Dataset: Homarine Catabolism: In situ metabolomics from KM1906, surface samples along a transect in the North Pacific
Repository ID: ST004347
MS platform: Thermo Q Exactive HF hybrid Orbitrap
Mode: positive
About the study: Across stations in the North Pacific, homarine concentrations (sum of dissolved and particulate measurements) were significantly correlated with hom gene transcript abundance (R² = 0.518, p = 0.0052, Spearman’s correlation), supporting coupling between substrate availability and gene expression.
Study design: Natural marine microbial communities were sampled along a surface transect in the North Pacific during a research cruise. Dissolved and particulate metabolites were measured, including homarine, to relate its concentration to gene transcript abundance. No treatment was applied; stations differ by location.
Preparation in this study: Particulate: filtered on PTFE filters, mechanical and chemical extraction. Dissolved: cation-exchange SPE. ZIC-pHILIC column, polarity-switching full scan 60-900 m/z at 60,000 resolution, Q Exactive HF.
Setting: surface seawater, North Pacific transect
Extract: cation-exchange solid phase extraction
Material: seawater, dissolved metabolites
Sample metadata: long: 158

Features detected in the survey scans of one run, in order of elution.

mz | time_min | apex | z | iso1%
135.055 | 4.54 | 2.0e4 | - | -
134.118 | 4.54 | 1.8e4 | - | -
167.107 | 4.54 | 1.8e4 | - | -
258.280 | 4.54 | 1.8e4 | - | -
270.038 | 4.54 | 1.7e4 | - | -
153.066 | 4.54 | 1.6e4 | - | -
170.045 | 4.55 | 4.5e4 | - | -
437.346 | 4.55 | 2.1e4 | - | -
70.041 | 4.55 | 1.9e4 | - | -
552.872 | 4.55 | 1.9e4 | - | -
432.239 | 4.55 | 1.8e4 | - | -
219.048 | 4.55 | 1.6e4 | - | -
126.066 | 4.55 | 1.6e4 | - | -
158.081 | 4.55 | 1.6e4 | - | -
99.100 | 4.57 | 2.3e4 | - | -
104.037 | 4.57 | 2.2e4 | - | -
212.165 | 4.57 | 2.0e4 | - | -
97.065 | 4.57 | 1.9e4 | - | -
123.117 | 4.57 | 1.9e4 | - | -
186.066 | 4.59 | 6.5e4 | - | -
190.069 | 4.59 | 2.2e4 | - | -
86.084 | 4.59 | 1.8e4 | - | -
101.080 | 4.59 | 1.7e4 | - | -
84.058 | 4.60 | 2.9e4 | - | -
243.207 | 4.60 | 2.3e4 | - | -
213.114 | 4.60 | 2.0e4 | - | -
137.057 | 4.60 | 1.6e4 | - | -
681.483 | 4.60 | 1.6e4 | - | -
130.109 | 4.62 | 2.5e4 | - | -
166.975 | 4.62 | 2.3e4 | - | -
422.870 | 4.62 | 2.2e4 | - | -
323.270 | 4.62 | 1.8e4 | - | -
202.144 | 4.62 | 1.7e4 | - | -
394.353 | 4.62 | 1.6e4 | - | -
140.071 | 4.63 | 4.1e4 | - | -
187.999 | 4.63 | 3.3e4 | - | -
225.135 | 4.63 | 2.7e4 | - | -
343.154 | 4.63 | 2.2e4 | - | -
150.027 | 4.63 | 2.0e4 | - | -
133.064 | 4.63 | 1.8e4 | - | -
